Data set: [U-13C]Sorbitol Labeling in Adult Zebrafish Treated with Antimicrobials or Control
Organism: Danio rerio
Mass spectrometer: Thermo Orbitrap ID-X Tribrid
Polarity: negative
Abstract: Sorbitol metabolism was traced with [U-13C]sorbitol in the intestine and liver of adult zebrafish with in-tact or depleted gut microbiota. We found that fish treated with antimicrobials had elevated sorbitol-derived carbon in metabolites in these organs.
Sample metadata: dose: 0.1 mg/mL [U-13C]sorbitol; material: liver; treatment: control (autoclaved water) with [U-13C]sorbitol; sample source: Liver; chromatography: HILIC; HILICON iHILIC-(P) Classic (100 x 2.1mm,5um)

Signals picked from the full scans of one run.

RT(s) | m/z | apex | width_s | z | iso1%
338 | 121.031 | 4.7e4 | 7 | - | -
339 | 120.038 | 2.3e4 | 15 | - | -
339 | 96.970 | 1.6e4 | 15 | - | -
339 | 116.929 | 4.6e3 | 4 | - | -
339 | 322.114 | 2.2e4 | 7 | 1 | 14
339 | 88.040 | 6.3e3 | 33 | - | -
340 | 120.035 | 4.1e3 | 7 | - | -
340 | 187.108 | 3.5e3 | 8 | - | -
341 | 102.056 | 7.6e4 | 8 | 1 | 2
341 | 88.041 | 3.1e3 | 4 | - | -
342 | 157.123 | 2.6e4 | 9 | - | -
342 | 179.056 | 2.6e4 | 8 | - | -
342 | 75.009 | 2.5e4 | 7 | - | -
342 | 114.936 | 2.2e4 | 5 | - | -
342 | 270.101 | 1.4e4 | 40 | - | -
342 | 151.061 | 8.2e3 | 12 | - | -
342 | 243.009 | 8.0e3 | 117 | - | -
342 | 106.041 | 3.7e3 | 13 | - | -
342 | 199.170 | 3.1e3 | 42 | - | -
343 | 121.031 | 4.6e4 | 7 | - | -
343 | 120.035 | 4.9e3 | 22 | - | -
344 | 146.046 | 3.1e4 | 6 | 1 | 4
345 | 83.025 | 5.5e3 | 5 | - | -
345 | 98.025 | 4.0e3 | 21 | - | -
345 | 99.020 | 3.5e3 | 5 | - | -
345 | 160.935 | 3.8e3 | 13 | - | -
346 | 120.038 | 2.3e4 | 9 | - | -
346 | 293.176 | 1.0e4 | 92 | - | -
346 | 76.970 | 5.4e3 | 27 | - | -
346 | 180.031 | 3.9e3 | 6 | - | -
346 | 135.030 | 3.2e3 | 13 | - | -
347 | 73.030 | 5.4e4 | 41 | - | -
347 | 196.072 | 1.0e4 | 7 | 1 | 12
347 | 159.066 | 4.3e3 | 10 | - | -
347 | 155.006 | 3.8e3 | 24 | - | -
347 | 181.048 | 3.4e3 | 10 | - | -
347 | 171.041 | 4.9e3 | 10 | - | -
347 | 123.027 | 4.0e3 | 27 | - | -
347 | 179.046 | 3.8e3 | 48 | - | -
348 | 101.061 | 3.0e3 | 4 | - | -
348 | 169.098 | 4.6e3 | 44 | - | -
349 | 121.031 | 3.8e4 | 5 | 1 | 1
349 | 125.900 | 3.0e4 | 27 | - | -
349 | 114.936 | 2.4e4 | 6 | - | -
349 | 101.061 | 9.7e3 | 30 | - | -
349 | 116.928 | 8.6e3 | 11 | - | -
349 | 187.072 | 5.2e3 | 6 | - | -
350 | 132.868 | 1.0e4 | 19 | - | -
350 | 256.059 | 5.3e3 | 25 | - | -
350 | 143.108 | 5.6e3 | 123 | - | -
350 | 87.045 | 3.6e3 | 25 | - | -
350 | 99.009 | 3.2e3 | 5 | - | -
350 | 116.972 | 3.0e3 | 8 | - | -
351 | 119.947 | 1.1e4 | 25 | - | -
351 | 99.020 | 6.8e3 | 35 | - | -
351 | 78.959 | 4.7e3 | 32 | - | -
351 | 95.025 | 3.1e3 | 14 | - | -
351 | 118.993 | 9.4e3 | 10 | - | -
351 | 151.043 | 5.4e3 | 31 | - | -
351 | 87.003 | 4.8e3 | 28 | - | -
351 | 89.026 | 3.3e3 | 4 | - | -
353 | 174.956 | 1.9e4 | 24 | - | -
353 | 114.936 | 1.7e4 | 2 | - | -
353 | 283.078 | 1.2e4 | 27 | - | -
353 | 156.001 | 6.3e3 | 39 | - | -
353 | 99.009 | 5.1e3 | 26 | - | -
353 | 78.919 | 1.2e4 | 2 | - | -
353 | 166.054 | 4.3e3 | 24 | - | -
353 | 129.092 | 3.3e3 | 35 | - | -
354 | 147.030 | 1.2e4 | 24 | - | -
354 | 136.891 | 4.9e3 | 14 | - | -
354 | 156.998 | 4.7e3 | 31 | - | -
354 | 215.082 | 4.3e3 | 10 | - | -
354 | 115.076 | 3.6e3 | 28 | - | -
354 | 173.009 | 3.7e3 | 28 | - | -
355 | 157.123 | 2.6e4 | 51 | - | -
355 | 226.996 | 2.4e4 | 19 | 1 | 6
355 | 134.895 | 2.2e4 | 9 | - | -
355 | 114.936 | 1.6e4 | 4 | - | -
355 | 92.928 | 3.2e3 | 20 | - | -
356 | 254.015 | 4.2e4 | 56 | - | -
356 | 172.958 | 3.0e3 | 36 | - | -
357 | 228.993 | 6.3e3 | 23 | - | -
358 | 88.004 | 3.7e3 | 5 | - | -
358 | 68.996 | 3.6e4 | 42 | - | -
359 | 114.936 | 1.7e4 | 2 | - | -
359 | 162.982 | 3.4e4 | 32 | - | -
359 | 82.041 | 5.5e3 | 22 | - | -
359 | 236.004 | 5.5e3 | 78 | - | -
360 | 103.040 | 4.0e4 | 34 | - | -
362 | 253.092 | 4.8e3 | 8 | - | -
362 | 163.896 | 4.3e3 | 32 | - | -
362 | 99.009 | 4.1e3 | 25 | - | -
362 | 109.040 | 4.1e3 | 35 | - | -
362 | 78.919 | 6.5e4 | 5 | - | -
362 | 140.919 | 3.5e3 | 13 | - | -
363 | 141.019 | 7.8e3 | 13 | - | -
364 | 80.917 | 6.7e4 | 5 | - | -
364 | 146.082 | 3.8e4 | 8 | 1 | 4
364 | 158.061 | 4.8e3 | 15 | - | -
364 | 165.894 | 4.1e3 | 31 | - | -
364 | 182.049 | 5.4e3 | 9 | - | -
365 | 78.919 | 6.3e4 | 6 | - | -
365 | 141.020 | 9.5e3 | 33 | - | -
365 | 147.030 | 5.7e3 | 11 | - | -
365 | 227.201 | 3.9e3 | 38 | - | -
365 | 196.073 | 4.2e3 | 11 | - | -
366 | 171.066 | 6.1e3 | 15 | - | -
367 | 121.031 | 1.4e4 | 7 | 1 | 5
368 | 75.009 | 3.1e3 | 5 | - | -
369 | 196.060 | 3.8e3 | 4 | 1 | 15
370 | 113.000 | 3.0e3 | 5 | - | -
370 | 157.037 | 2.2e4 | 8 | - | -
371 | 196.059 | 7.0e3 | 11 | - | -
371 | 114.058 | 2.3e4 | 9 | - | -
371 | 141.020 | 9.4e3 | 39 | - | -
372 | 124.991 | 3.0e4 | 8 | - | -
373 | 125.900 | 2.2e4 | 19 | - | -
373 | 99.020 | 3.6e3 | 2 | - | -
374 | 120.039 | 1.5e4 | 5 | - | -
374 | 165.034 | 3.0e3 | 29 | - | -
376 | 189.040 | 1.5e4 | 6 | - | -
376 | 198.076 | 3.7e3 | 8 | - | -
376 | 198.074 | 8.0e3 | 10 | - | -
376 | 283.088 | 3.3e3 | 9 | - | -
376 | 173.423 | 3.0e3 | 7 | - | -
377 | 120.038 | 1.7e4 | 7 | - | -
377 | 169.849 | 1.5e4 | 16 | - | -
377 | 128.010 | 3.2e3 | 75 | - | -
378 | 80.917 | 8.0e4 | 4 | - | -
378 | 78.919 | 7.0e4 | 4 | - | -
378 | 282.085 | 4.5e4 | 7 | - | -
378 | 176.817 | 4.8e3 | 23 | - | -
378 | 146.969 | 3.7e3 | 9 | - | -
379 | 167.851 | 1.0e4 | 27 | - | -
379 | 178.815 | 7.3e3 | 36 | - | -
379 | 171.847 | 4.8e3 | 25 | - | -
379 | 80.917 | 8.2e4 | 10 | - | -
379 | 78.919 | 7.6e4 | 6 | - | -
379 | 140.919 | 5.5e3 | 19 | - | -
379 | 142.917 | 5.4e3 | 31 | - | -
379 | 101.061 | 3.2e3 | 11 | - | -
382 | 125.900 | 2.4e4 | 12 | - | -
382 | 272.944 | 5.8e3 | 18 | - | -
382 | 162.982 | 3.6e4 | 31 | - | -
382 | 120.038 | 2.1e4 | 4 | 1 | 9
382 | 121.031 | 8.5e3 | 5 | - | -
382 | 270.946 | 5.5e3 | 20 | - | -
382 | 151.043 | 4.3e3 | 18 | - | -
383 | 116.935 | 4.2e3 | 5 | - | -
385 | 322.114 | 4.5e3 | 18 | - | -
387 | 134.028 | 5.8e3 | 9 | - | -
387 | 147.030 | 5.4e3 | 12 | - | -
387 | 306.044 | 4.7e3 | 16 | - | -
387 | 99.009 | 3.5e3 | 11 | - | -
387 | 173.423 | 3.1e3 | 7 | - | -
388 | 144.066 | 6.8e3 | 10 | - | -
388 | 196.072 | 6.6e3 | 7 | 1 | 11
388 | 189.041 | 6.0e4 | 15 | 1 | 5
388 | 222.070 | 1.3e4 | 15 | 1 | 11
388 | 284.062 | 1.0e4 | 15 | - | -
388 | 121.031 | 9.9e3 | 16 | - | -
389 | 283.078 | 3.9e3 | 12 | - | -
390 | 151.043 | 3.5e3 | 7 | - | -
391 | 120.038 | 2.2e4 | 3 | - | -
391 | 146.046 | 5.0e3 | 13 | - | -
391 | 248.150 | 3.8e3 | 10 | - | -
391 | 125.900 | 3.1e4 | 8 | - | -
391 | 127.015 | 6.2e3 | 71 | - | -
391 | 99.009 | 4.1e3 | 18 | - | -
393 | 94.981 | 4.0e4 | 46 | - | -
393 | 127.001 | 4.0e3 | 42 | - | -
393 | 101.061 | 3.9e3 | 2 | - | -
394 | 125.900 | 3.0e4 | 2 | - | -
394 | 114.936 | 2.7e4 | 19 | - | -
394 | 147.030 | 5.5e3 | 4 | - | -
394 | 166.054 | 3.2e3 | 13 | - | -
394 | 162.982 | 3.7e4 | 16 | - | -
394 | 111.020 | 4.2e3 | 8 | - | -
395 | 75.009 | 9.9e3 | 22 | - | -
395 | 106.041 | 4.6e3 | 7 | - | -
395 | 146.969 | 3.1e3 | 13 | - | -
396 | 202.079 | 7.2e3 | 96 | - | -
396 | 156.998 | 3.2e3 | 12 | - | -
397 | 157.123 | 2.4e4 | 33 | - | -
397 | 116.035 | 4.1e3 | 28 | - | -
397 | 124.040 | 4.1e3 | 59 | - | -
398 | 114.936 | 2.6e4 | 11 | - | -
398 | 147.946 | 9.0e3 | 83 | - | -
398 | 88.004 | 5.0e3 | 12 | - | -
398 | 166.037 | 3.4e3 | 2 | - | -
399 | 125.900 | 3.0e4 | 2 | - | -
399 | 83.025 | 1.7e4 | 94 | - | -
399 | 187.072 | 3.7e3 | 11 | - | -
399 | 166.037 | 7.7e3 | 4 | - | -
399 | 289.177 | 4.5e3 | 11 | 1 | 17
399 | 173.424 | 3.1e3 | 7 | - | -
400 | 115.040 | 6.3e3 | 102 | - | -
400 | 149.944 | 4.0e3 | 42 | - | -
400 | 151.043 | 3.8e3 | 30 | - | -
400 | 119.037 | 1.6e4 | 19 | - | -
400 | 141.020 | 1.1e4 | 27 | - | -
400 | 112.987 | 7.6e3 | 14 | - | -
400 | 121.031 | 5.5e3 | 22 | 1 | 12
400 | 299.073 | 5.5e3 | 11 | 1 | 13
400 | 99.006 | 3.2e3 | 67 | - | -
402 | 250.011 | 6.1e3 | 10 | - | -
402 | 331.075 | 3.2e3 | 6 | - | -
403 | 121.039 | 3.9e3 | 27 | - | -
403 | 143.071 | 3.7e3 | 21 | - | -
404 | 102.056 | 3.1e3 | 5 | - | -
404 | 138.023 | 2.8e4 | 4 | - | -
404 | 187.092 | 9.7e3 | 8 | - | -
404 | 181.071 | 4.2e3 | 9 | - | -
405 | 220.119 | 1.6e4 | 8 | 1 | 8
405 | 146.082 | 8.2e3 | 10 | - | -
405 | 247.037 | 5.4e3 | 11 | - | -
405 | 79.957 | 3.0e3 | 7 | - | -
406 | 141.020 | 1.1e4 | 34 | - | -
406 | 165.037 | 8.4e3 | 8 | - | -
407 | 156.998 | 3.7e3 | 4 | - | -
407 | 138.023 | 3.9e4 | 4 | 1 | 2
408 | 147.030 | 7.5e3 | 20 | - | -
408 | 105.019 | 4.2e3 | 5 | - | -
410 | 99.008 | 3.1e3 | 10 | - | -
410 | 284.062 | 8.4e3 | 10 | - | -
410 | 201.025 | 7.3e3 | 54 | - | -
410 | 105.019 | 4.0e3 | 13 | - | -
411 | 120.038 | 2.4e4 | 5 | - | -
411 | 303.070 | 3.9e3 | 13 | 1 | 21
411 | 306.044 | 5.2e3 | 9 | - | -
413 | 68.996 | 3.6e4 | 48 | - | -
414 | 114.936 | 2.3e4 | 3 | - | -
415 | 217.003 | 4.8e4 | 47 | - | -
415 | 125.900 | 4.5e4 | 4 | - | -
416 | 80.917 | 1.2e4 | 15 | - | -
416 | 135.045 | 3.3e3 | 10 | - | -
417 | 143.991 | 4.1e3 | 32 | - | -
417 | 121.032 | 4.1e3 | 5 | - | -
417 | 182.989 | 1.0e5 | 24 | - | -
417 | 162.982 | 3.6e4 | 48 | - | -
417 | 106.041 | 3.6e3 | 15 | - | -
418 | 112.052 | 1.3e4 | 15 | - | -
418 | 129.056 | 5.8e3 | 102 | - | -
419 | 103.040 | 3.7e4 | 7 | - | -
419 | 136.863 | 3.2e3 | 24 | - | -
419 | 73.030 | 2.8e4 | 5 | - | -
419 | 142.020 | 2.0e4 | 52 | 1 | 17
419 | 156.991 | 1.7e4 | 50 | - | -
419 | 78.919 | 1.2e4 | 16 | - | -
419 | 173.424 | 3.2e3 | 21 | - | -
420 | 127.051 | 3.9e4 | 7 | 1 | 2
420 | 99.009 | 3.5e3 | 14 | - | -
421 | 88.041 | 3.9e3 | 4 | - | -
422 | 187.108 | 3.5e3 | 8 | - | -
422 | 156.998 | 3.3e3 | 8 | - | -
422 | 134.865 | 6.7e3 | 11 | - | -
422 | 121.944 | 6.1e3 | 11 | - | -
422 | 101.061 | 3.4e3 | 11 | - | -
423 | 120.039 | 1.8e4 | 4 | - | -
423 | 293.177 | 4.6e3 | 5 | 1 | 27
423 | 119.947 | 2.6e4 | 8 | - | -
423 | 147.030 | 4.6e3 | 4 | - | -
423 | 136.863 | 4.5e3 | 7 | - | -
423 | 258.982 | 4.0e3 | 6 | - | -
423 | 87.004 | 3.7e3 | 5 | - | -
423 | 121.945 | 3.5e3 | 6 | - | -
424 | 101.025 | 8.8e4 | 4 | - | -
424 | 260.980 | 3.8e3 | 9 | - | -
426 | 215.027 | 9.4e3 | 2 | - | -
426 | 217.035 | 8.3e3 | 5 | - | -
426 | 179.051 | 4.6e3 | 5 | - | -
427 | 217.024 | 3.8e3 | 7 | - | -
427 | 116.973 | 3.3e3 | 11 | - | -
427 | 218.035 | 7.2e3 | 7 | - | -
427 | 116.929 | 3.2e3 | 8 | - | -
428 | 181.070 | 6.0e3 | 8 | - | -
428 | 125.025 | 3.8e3 | 9 | - | -
428 | 215.038 | 1.3e4 | 16 | - | -
428 | 125.024 | 4.0e3 | 14 | - | -
429 | 180.060 | 4.4e4 | 11 | - | -
429 | 87.045 | 1.7e4 | 20 | - | -
429 | 215.027 | 1.1e4 | 10 | - | -
429 | 359.120 | 6.5e3 | 9 | - | -
429 | 181.060 | 6.0e3 | 11 | - | -
429 | 136.863 | 4.4e3 | 3 | - | -
429 | 272.991 | 3.4e3 | 11 | - | -
429 | 321.080 | 3.3e3 | 13 | - | -
430 | 71.014 | 8.9e4 | 11 | - | -
430 | 102.056 | 6.5e4 | 9 | 1 | 2
430 | 87.009 | 2.3e4 | 15 | - | -
430 | 179.061 | 9.4e3 | 13 | - | -
430 | 85.030 | 4.1e3 | 5 | - | -
430 | 179.060 | 9.4e3 | 8 | - | -
430 | 174.958 | 6.8e3 | 7 | - | -
431 | 103.003 | 4.0e3 | 25 | - | -
431 | 144.038 | 4.0e3 | 12 | - | -
432 | 131.038 | 5.2e3 | 18 | - | -
432 | 116.935 | 5.0e3 | 4 | - | -
432 | 96.922 | 3.4e3 | 8 | - | -
433 | 94.925 | 3.9e4 | 15 | - | -
433 | 179.061 | 8.3e3 | 7 | - | -
433 | 214.065 | 5.5e3 | 10 | - | -
433 | 217.038 | 5.3e3 | 8 | - | -
433 | 89.026 | 5.3e3 | 13 | - | -
433 | 131.038 | 3.7e3 | 9 | - | -
434 | 214.067 | 3.5e3 | 7 | - | -
434 | 114.936 | 2.8e4 | 22 | - | -
435 | 174.958 | 6.3e3 | 3 | - | -
435 | 115.051 | 4.7e3 | 10 | - | -
435 | 179.052 | 3.5e3 | 4 | - | -
437 | 112.988 | 5.5e3 | 24 | - | -
437 | 138.023 | 4.9e3 | 7 | - | -
437 | 99.008 | 3.5e3 | 3 | - | -
437 | 217.035 | 7.9e3 | 11 | - | -
438 | 180.068 | 3.5e3 | 4 | - | -
439 | 99.009 | 3.4e3 | 4 | - | -
439 | 88.041 | 8.2e4 | 7 | 1 | 1
439 | 96.970 | 5.0e4 | 7 | - | -
439 | 136.892 | 2.5e4 | 7 | - | -
439 | 134.866 | 1.1e4 | 22 | - | -
439 | 116.072 | 5.1e3 | 10 | - | -
440 | 215.027 | 9.5e3 | 6 | - | -
440 | 112.052 | 3.9e3 | 6 | - | -
441 | 254.017 | 6.0e3 | 7 | 1 | 12
442 | 92.928 | 7.7e4 | 25 | - | -
442 | 152.884 | 4.1e3 | 24 | - | -
442 | 179.052 | 3.4e3 | 8 | - | -
442 | 144.869 | 3.2e3 | 21 | - | -
442 | 138.024 | 3.0e3 | 4 | - | -
442 | 197.809 | 7.1e3 | 4 | - | -
442 | 98.967 | 3.9e3 | 13 | - | -
442 | 150.886 | 3.9e3 | 22 | - | -
442 | 156.992 | 3.4e3 | 4 | - | -
442 | 129.020 | 3.1e3 | 6 | - | -
443 | 243.055 | 4.1e3 | 34 | 1 | 29
443 | 94.925 | 4.2e4 | 13 | - | -
443 | 175.072 | 1.1e4 | 7 | - | -
443 | 119.037 | 9.9e3 | 11 | - | -
443 | 89.026 | 3.5e3 | 4 | - | -
444 | 169.835 | 4.1e3 | 16 | - | -
444 | 146.867 | 3.8e3 | 34 | - | -
444 | 228.001 | 3.3e3 | 19 | - | -
444 | 170.833 | 3.2e3 | 28 | - | -
445 | 99.009 | 6.7e3 | 5 | - | -
445 | 175.074 | 3.7e3 | 6 | - | -
445 | 147.031 | 3.5e3 | 5 | - | -
445 | 117.020 | 3.6e3 | 4 | - | -
445 | 132.900 | 3.4e3 | 31 | - | -
446 | 88.041 | 4.4e3 | 7 | - | -
446 | 254.017 | 4.1e3 | 8 | - | -
446 | 89.026 | 3.6e3 | 4 | - | -
446 | 99.009 | 4.8e3 | 3 | - | -
446 | 160.843 | 3.7e3 | 8 | - | -
447 | 135.895 | 7.9e3 | 34 | - | -
447 | 119.948 | 3.9e3 | 7 | - | -
448 | 217.024 | 5.3e3 | 22 | - | -
448 | 329.153 | 3.3e3 | 10 | - | -
448 | 94.981 | 3.3e3 | 8 | - | -
448 | 179.052 | 3.1e3 | 4 | - | -
448 | 149.046 | 4.3e4 | 8 | 1 | 4
448 | 199.805 | 8.4e3 | 31 | - | -
448 | 142.998 | 5.5e3 | 7 | - | -
448 | 209.949 | 5.1e3 | 10 | - | -
448 | 174.013 | 5.0e3 | 3 | - | -
449 | 96.970 | 9.7e4 | 6 | - | -
449 | 125.900 | 9.0e4 | 36 | - | -
449 | 197.808 | 2.2e4 | 26 | - | -
449 | 182.930 | 3.9e3 | 13 | - | -
450 | 136.892 | 3.4e4 | 20 | - | -
450 | 132.868 | 2.3e4 | 37 | - | -
450 | 195.811 | 1.3e4 | 30 | - | -
450 | 116.935 | 4.3e3 | 7 | - | -
450 | 248.975 | 3.8e3 | 3 | - | -
450 | 96.970 | 9.4e4 | 5 | - | -
450 | 215.027 | 1.5e4 | 13 | - | -
450 | 208.986 | 7.1e3 | 21 | - | -
450 | 130.957 | 5.5e3 | 15 | - | -
450 | 102.057 | 5.4e3 | 5 | - | -
450 | 174.012 | 5.3e3 | 7 | - | -
450 | 116.072 | 4.1e3 | 8 | - | -
450 | 145.014 | 3.3e3 | 19 | - | -
451 | 98.967 | 2.2e4 | 17 | - | -
451 | 310.097 | 9.2e3 | 17 | - | -
451 | 186.088 | 7.2e3 | 10 | - | -
451 | 199.806 | 4.4e3 | 21 | - | -
451 | 116.004 | 4.3e3 | 13 | - | -
451 | 270.104 | 3.3e3 | 10 | - | -
451 | 197.038 | 3.1e3 | 8 | - | -
452 | 101.025 | 8.3e4 | 3 | - | -
452 | 195.088 | 6.5e3 | 10 | - | -
452 | 153.868 | 4.1e3 | 22 | - | -
453 | 92.928 | 7.3e4 | 21 | - | -
453 | 215.027 | 1.6e4 | 8 | - | -
453 | 143.071 | 4.2e3 | 13 | - | -
453 | 192.958 | 3.3e3 | 27 | - | -
453 | 195.090 | 3.2e3 | 8 | - | -
453 | 197.809 | 7.5e3 | 4 | - | -
453 | 187.062 | 6.1e3 | 8 | 1 | 13
453 | 217.024 | 5.5e3 | 15 | - | -
